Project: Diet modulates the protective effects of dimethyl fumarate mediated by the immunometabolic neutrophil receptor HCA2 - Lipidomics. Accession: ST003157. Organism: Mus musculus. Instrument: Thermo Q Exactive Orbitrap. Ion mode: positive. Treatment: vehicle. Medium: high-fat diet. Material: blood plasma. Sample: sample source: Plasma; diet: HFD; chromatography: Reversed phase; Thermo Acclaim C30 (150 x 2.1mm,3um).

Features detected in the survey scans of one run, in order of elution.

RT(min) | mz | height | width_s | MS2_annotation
1.18 | 840.4960 | 1.4e7 | 5 |
1.20 | 694.4159 | 6.8e7 | 4 |
1.20 | 738.4414 | 6.8e7 | 8 |
1.20 | 716.4287 | 6.5e7 | 4 |
1.20 | 760.4542 | 6.3e7 | 10 |
1.20 | 782.4670 | 5.8e7 | 8 |
1.20 | 804.4797 | 4.9e7 | 10 |
1.20 | 672.4027 | 4.7e7 | 5 |
1.20 | 826.4927 | 4.0e7 | 8 |
1.20 | 650.3897 | 3.5e7 | 5 |
1.20 | 572.0161 | 3.5e7 | 4 |
1.20 | 527.6562 | 2.8e7 | 4 |
1.20 | 870.5193 | 1.9e7 | 8 |
1.20 | 512.9813 | 1.8e7 | 4 |
1.20 | 848.5059 | 1.8e7 | 10 |
1.20 | 606.3637 | 1.5e7 | 5 |
1.20 | 572.3507 | 1.5e7 | 4 |
1.20 | 751.9397 | 1.4e7 | 5 |
1.20 | 601.7013 | 1.4e7 | 8 |
1.20 | 773.9530 | 1.3e7 | 5 |
1.23 | 748.9060 | 2.4e7 | 12 |
1.23 | 628.3767 | 2.3e7 | 5 |
1.23 | 770.9185 | 2.2e7 | 12 |
1.23 | 784.9452 | 2.2e7 | 11 |
1.23 | 740.9194 | 2.2e7 | 12 |
1.23 | 814.9442 | 1.6e7 | 12 |
1.23 | 719.4074 | 1.6e7 | 11 |
1.23 | 828.9706 | 1.6e7 | 9 |
1.23 | 652.8674 | 1.6e7 | 14 |
1.23 | 806.9580 | 1.5e7 | 8 |
1.23 | 674.8804 | 1.3e7 | 16 |
1.25 | 927.4856 | 3.1e7 | 9 |
1.25 | 762.9324 | 2.5e7 | 9 |
1.25 | 949.4985 | 2.4e7 | 9 |
1.25 | 696.8931 | 1.9e7 | 7 |
1.25 | 792.9311 | 1.4e7 | 13 |
1.27 | 795.4083 | 1.1e8 | 8 |
1.27 | 817.4212 | 9.8e7 | 8 |
1.27 | 751.3831 | 9.8e7 | 10 |
1.27 | 773.3957 | 9.6e7 | 12 |
1.27 | 839.4344 | 9.1e7 | 8 |
1.27 | 765.4088 | 9.1e7 | 10 |
1.27 | 743.3961 | 8.9e7 | 10 |
1.27 | 787.4216 | 8.8e7 | 12 |
1.27 | 729.3701 | 7.6e7 | 10 |
1.27 | 861.4473 | 7.2e7 | 9 |
1.27 | 721.3834 | 6.9e7 | 12 |
1.27 | 707.3575 | 6.6e7 | 10 |
1.27 | 699.3706 | 6.0e7 | 12 |
1.27 | 831.4478 | 5.8e7 | 12 |
1.27 | 677.3575 | 5.3e7 | 12 |
1.27 | 853.4605 | 5.2e7 | 12 |
1.27 | 685.3443 | 5.1e7 | 10 |
1.27 | 883.4607 | 5.1e7 | 12 |
1.27 | 655.3447 | 4.8e7 | 8 |
1.27 | 875.4732 | 4.5e7 | 9 |
1.27 | 905.4730 | 4.4e7 | 9 |
1.27 | 825.4083 | 4.1e7 | 8 |
1.27 | 803.3953 | 3.9e7 | 8 |
1.27 | 663.3312 | 3.7e7 | 9 |
1.27 | 781.3824 | 3.5e7 | 8 |
1.27 | 847.4209 | 3.2e7 | 8 |
1.27 | 891.4462 | 3.1e7 | 8 |
1.27 | 759.3698 | 3.1e7 | 8 |
1.27 | 869.4346 | 2.9e7 | 8 |
1.27 | 897.4862 | 2.9e7 | 12 |
1.27 | 737.3571 | 2.4e7 | 9 |
1.27 | 715.3443 | 2.2e7 | 8 |
1.27 | 611.3186 | 2.1e7 | 9 |
1.27 | 1303.6741 | 2.1e7 | 10 |
1.27 | 1479.7774 | 2.0e7 | 10 |
1.27 | 919.4991 | 1.8e7 | 12 |
1.27 | 1331.7263 | 1.8e7 | 12 |
1.27 | 1347.7004 | 1.8e7 | 10 |
1.27 | 1259.6473 | 1.8e7 | 10 |
1.27 | 913.4596 | 1.8e7 | 8 |
1.27 | 641.3190 | 1.6e7 | 10 |
1.27 | 1523.8037 | 1.6e7 | 12 |
1.27 | 693.3314 | 1.4e7 | 8 |
1.27 | 1551.8550 | 1.3e7 | 13 |
1.32 | 809.4347 | 7.6e7 | 12 |
1.32 | 1287.7002 | 2.4e7 | 10 |
1.32 | 633.3317 | 2.3e7 | 12 |
1.32 | 1199.6499 | 2.2e7 | 12 |
1.32 | 1375.7543 | 2.2e7 | 14 |
1.32 | 1435.7523 | 2.2e7 | 10 |
1.32 | 1391.7243 | 2.0e7 | 10 |
1.32 | 1463.8036 | 1.8e7 | 12 |
1.32 | 1243.6745 | 1.7e7 | 12 |
1.32 | 1215.6235 | 1.7e7 | 10 |
1.32 | 1419.7789 | 1.6e7 | 14 |
1.32 | 726.8931 | 1.5e7 | 16 |
1.32 | 1155.6233 | 1.4e7 | 10 |
1.32 | 1507.8292 | 1.3e7 | 12 |
1.54 | 427.2636 | 1.4e7 | 16 |
1.66 | 279.1142 | 5.4e7 | 11 |
2.30 | 518.3214 | 3.9e7 | 14 | LPC 18:3, C26H48NO7P [M+H]+
2.30 | 468.3059 | 2.7e7 | 13 | C22H47NO7P+
2.42 | 590.3188 | 1.5e7 | 12 |
2.45 | 568.3373 | 1.9e8 | 12 | LPC 22:6, C30H50NO7P [M+H]+
